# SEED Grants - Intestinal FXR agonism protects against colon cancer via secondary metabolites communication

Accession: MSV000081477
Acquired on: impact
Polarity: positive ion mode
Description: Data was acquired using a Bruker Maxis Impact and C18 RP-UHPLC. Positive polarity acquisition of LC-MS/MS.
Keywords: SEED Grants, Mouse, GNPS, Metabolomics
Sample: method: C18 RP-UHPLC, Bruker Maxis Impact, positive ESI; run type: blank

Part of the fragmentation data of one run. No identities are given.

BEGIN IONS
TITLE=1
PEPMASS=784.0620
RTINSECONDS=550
117.092 60
157.122 55
159.141 33
175.132 39
184.070 45
233.175 57
389.252 100
447.294 39
563.385 48
564.385 38
603.427 39
621.421 69
679.471 82
737.497 90
END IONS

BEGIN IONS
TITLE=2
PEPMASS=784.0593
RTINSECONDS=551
157.123 44
175.033 36
313.205 33
389.247 46
429.290 42
433.250 37
447.299 79
505.335 56
506.341 52
563.380 100
564.382 32
679.449 39
679.486 43
737.493 38
END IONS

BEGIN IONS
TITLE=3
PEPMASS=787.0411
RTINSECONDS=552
87.044 5
184.072 5
186.125 4
233.171 5
310.795 5
313.211 4
389.249 12
429.286 6
447.290 5
505.339 9
563.382 11
680.484 7
719.494 4
787.040 100
END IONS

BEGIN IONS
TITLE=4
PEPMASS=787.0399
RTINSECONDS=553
158.966 6
184.077 8
233.170 7
313.196 9
389.256 16
440.813 6
505.330 16
551.353 6
563.371 8
564.386 11
621.417 10
679.472 8
735.482 6
787.041 100
END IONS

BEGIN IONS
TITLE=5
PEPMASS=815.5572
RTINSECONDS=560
115.072 9
117.091 10
175.139 10
186.127 5
233.174 8
331.217 8
389.246 13
447.295 8
448.290 5
505.330 11
563.374 16
679.460 11
795.537 5
815.558 100
END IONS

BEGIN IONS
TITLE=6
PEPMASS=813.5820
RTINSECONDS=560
117.089 83
175.133 47
190.902 43
233.175 94
284.816 40
389.253 55
447.297 85
505.334 92
564.377 51
621.415 70
622.424 40
679.458 100
738.526 42
795.554 72
END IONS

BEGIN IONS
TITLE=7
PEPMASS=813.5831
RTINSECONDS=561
117.091 41
175.135 38
184.072 22
284.811 61
389.253 66
390.257 44
447.293 83
503.319 51
505.340 100
563.381 38
679.462 51
680.468 23
737.501 45
797.559 23
END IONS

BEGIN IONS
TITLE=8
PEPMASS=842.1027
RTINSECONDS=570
115.076 17
117.090 40
175.132 28
233.173 27
389.260 28
505.334 100
563.380 42
564.381 22
621.421 59
679.460 59
680.461 23
737.503 52
738.510 20
795.549 27
END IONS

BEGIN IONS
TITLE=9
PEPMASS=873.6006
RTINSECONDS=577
175.136 10
233.169 9
262.853 7
313.195 9
331.219 9
447.294 13
505.326 7
563.388 23
621.413 27
679.466 12
737.496 15
795.557 18
853.577 10
873.599 100
END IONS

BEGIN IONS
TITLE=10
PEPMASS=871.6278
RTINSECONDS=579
117.089 44
157.121 56
175.139 50
233.176 75
389.248 53
447.294 100
505.332 90
563.375 99
564.384 41
621.414 90
679.456 77
737.495 62
796.547 48
853.581 51
END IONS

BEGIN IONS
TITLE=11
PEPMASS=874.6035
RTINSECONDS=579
175.139 11
233.171 11
389.249 9
447.291 10
505.338 11
506.339 9
563.379 21
621.419 12
679.458 19
680.465 8
737.495 14
795.538 11
853.581 12
874.606 100
END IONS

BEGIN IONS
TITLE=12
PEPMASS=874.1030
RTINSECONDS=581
117.092 12
175.132 5
233.176 9
389.250 10
447.291 16
448.295 6
505.342 10
563.376 12
564.384 6
621.417 10
737.504 8
795.549 5
854.579 7
874.100 100
END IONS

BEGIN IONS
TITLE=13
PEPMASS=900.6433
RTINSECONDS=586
115.075 62
117.092 100
175.129 98
233.175 65
284.816 44
291.220 50
389.255 45
505.325 56
563.383 47
621.415 64
622.422 56
679.456 66
795.549 46
853.584 45
END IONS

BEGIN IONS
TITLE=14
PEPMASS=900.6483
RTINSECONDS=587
115.076 33
117.092 100
175.134 74
233.171 37
389.246 27
447.297 52
505.343 37
563.380 32
621.423 34
679.463 55
737.503 58
795.537 68
796.549 28
898.368 28
END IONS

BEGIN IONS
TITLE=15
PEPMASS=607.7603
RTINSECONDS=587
157.122 37
184.898 68
284.818 38
351.224 56
352.808 36
371.243 63
389.254 100
390.256 41
438.788 39
447.288 52
505.338 79
563.382 70
564.374 37
603.395 38
END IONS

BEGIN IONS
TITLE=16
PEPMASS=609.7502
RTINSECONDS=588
284.813 12
331.209 22
380.261 10
389.248 29
400.256 18
409.269 10
410.133 15
447.291 30
448.293 20
496.830 12
505.333 16
563.384 19
565.390 13
609.744 100
END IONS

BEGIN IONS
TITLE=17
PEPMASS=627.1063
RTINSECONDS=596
178.973 38
331.209 33
389.257 75
400.769 30
409.264 47
438.284 31
438.784 32
447.296 78
505.342 65
506.334 42
563.372 100
621.419 76
622.432 35
624.038 98
END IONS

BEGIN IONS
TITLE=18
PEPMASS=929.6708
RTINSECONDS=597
117.091 78
175.133 100
233.180 39
371.238 39
387.228 55
389.249 69
447.293 78
505.331 81
563.399 51
564.391 43
621.419 71
679.458 43
795.537 40
853.577 58
END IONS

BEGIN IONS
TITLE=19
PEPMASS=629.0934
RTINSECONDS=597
184.889 10
313.198 11
331.215 10
389.254 16
409.272 17
438.286 14
438.795 9
445.273 9
447.292 36
467.314 9
505.333 18
563.372 14
621.409 9
629.091 100
END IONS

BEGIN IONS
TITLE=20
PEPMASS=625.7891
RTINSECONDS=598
117.093 7
438.284 6
447.296 8
448.300 4
477.991 7
478.998 7
505.328 7
540.007 10
541.006 9
563.372 4
622.031 38
623.035 100
624.037 18
END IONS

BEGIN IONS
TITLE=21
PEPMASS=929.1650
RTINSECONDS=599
115.076 70
175.134 100
389.251 54
447.295 65
505.334 71
545.370 56
563.377 59
621.426 91
679.477 91
680.461 61
737.494 77
738.506 67
795.560 80
796.550 61
END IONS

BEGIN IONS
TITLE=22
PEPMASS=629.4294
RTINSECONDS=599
190.899 27
202.131 21
291.218 20
447.295 63
458.315 21
467.300 39
496.317 29
505.343 53
563.382 48
564.369 28
603.401 34
621.411 47
622.411 26
629.424 100
END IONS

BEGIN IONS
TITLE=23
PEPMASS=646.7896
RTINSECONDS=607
117.089 47
371.242 45
380.241 44
389.251 100
409.269 39
445.282 53
447.292 90
467.307 33
505.329 87
525.847 36
563.377 80
603.401 31
621.420 79
622.420 40
END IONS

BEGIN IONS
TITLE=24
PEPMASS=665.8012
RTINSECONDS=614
136.061 74
226.953 76
389.255 57
438.293 40
447.289 69
467.309 100
496.332 40
505.333 77
506.336 43
525.857 50
563.380 80
583.905 49
621.413 82
622.029 50
END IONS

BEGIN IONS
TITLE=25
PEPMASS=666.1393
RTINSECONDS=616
117.090 43
284.813 31
331.208 31
389.252 64
438.284 31
438.785 29
439.300 30
447.298 62
448.297 29
505.343 55
506.335 29
525.346 34
563.378 100
621.413 65
END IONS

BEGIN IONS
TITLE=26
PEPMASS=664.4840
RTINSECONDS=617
117.090 73
136.060 70
186.129 29
313.199 33
389.251 100
409.263 51
438.789 31
447.293 62
467.304 33
505.332 72
506.322 28
563.377 59
621.408 60
622.021 32
END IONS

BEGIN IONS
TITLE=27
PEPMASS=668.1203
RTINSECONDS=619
117.093 12
190.901 20
389.251 19
409.270 14
409.771 13
438.290 13
447.296 26
467.310 15
525.860 17
563.375 16
564.381 12
621.423 17
622.027 15
668.116 100
END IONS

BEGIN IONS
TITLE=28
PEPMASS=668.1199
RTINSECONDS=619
313.190 11
322.208 13
331.208 15
389.250 26
447.297 23
467.298 8
467.808 15
496.329 10
497.347 9
503.320 11
505.325 8
563.375 18
621.418 14
668.120 100
END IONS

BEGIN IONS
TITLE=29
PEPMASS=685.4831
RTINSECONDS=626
175.130 76
313.198 40
331.219 52
351.227 56
371.235 34
389.253 95
447.296 89
467.305 68
496.329 31
505.335 82
506.338 42
563.361 40
621.420 100
679.461 64
END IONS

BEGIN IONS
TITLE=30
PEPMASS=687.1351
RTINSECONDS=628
157.123 10
190.901 8
389.253 14
409.266 8
409.765 10
438.287 9
447.294 21
505.337 24
506.333 11
554.874 8
621.418 17
679.452 14
680.466 11
687.132 100
END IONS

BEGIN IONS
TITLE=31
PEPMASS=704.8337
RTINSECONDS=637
158.019 65
175.133 85
233.178 69
313.196 60
331.210 80
371.243 64
389.251 86
409.267 100
447.294 71
496.329 88
505.337 93
525.353 65
563.379 83
679.454 66
END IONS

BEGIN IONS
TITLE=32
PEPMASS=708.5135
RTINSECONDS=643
439.204 23
495.264 100
496.270 30
551.331 90
552.332 40
607.394 78
608.397 45
609.398 11
663.451 77
664.458 29
665.457 12
706.153 19
706.480 72
706.818 33
END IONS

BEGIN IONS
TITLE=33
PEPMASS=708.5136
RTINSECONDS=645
409.774 6
439.206 13
495.268 100
496.272 25
551.332 70
552.332 31
607.393 79
608.398 45
609.410 7
663.451 47
664.459 29
706.153 15
706.484 35
706.820 16
END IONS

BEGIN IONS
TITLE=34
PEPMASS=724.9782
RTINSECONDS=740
582.015 13
602.026 7
637.946 6
663.941 4
681.957 12
683.953 23
684.951 4
685.944 5
701.961 100
702.964 14
703.961 52
704.961 5
711.956 15
713.959 8
END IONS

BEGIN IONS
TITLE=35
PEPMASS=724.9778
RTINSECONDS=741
582.017 10
602.021 9
663.940 4
681.953 13
683.952 28
684.953 5
685.951 9
701.961 100
702.963 14
703.960 41
704.964 5
711.954 16
713.961 4
END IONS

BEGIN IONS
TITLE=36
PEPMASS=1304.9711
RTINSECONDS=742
683.952 19
685.947 7
701.962 100
702.969 13
703.958 41
711.956 8
713.968 4
1304.969 18
END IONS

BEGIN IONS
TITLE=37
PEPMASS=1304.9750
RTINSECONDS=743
683.950 14
685.946 7
701.961 100
702.965 12
703.958 35
704.960 8
711.953 12
1304.975 18
END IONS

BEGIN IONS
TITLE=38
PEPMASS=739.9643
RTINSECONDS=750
455.992 13
477.984 11
520.009 13
540.003 29
602.022 59
603.019 10
622.021 21
623.027 11
677.961 57
695.976 100
721.957 75
722.961 14
737.969 12
739.967 77
END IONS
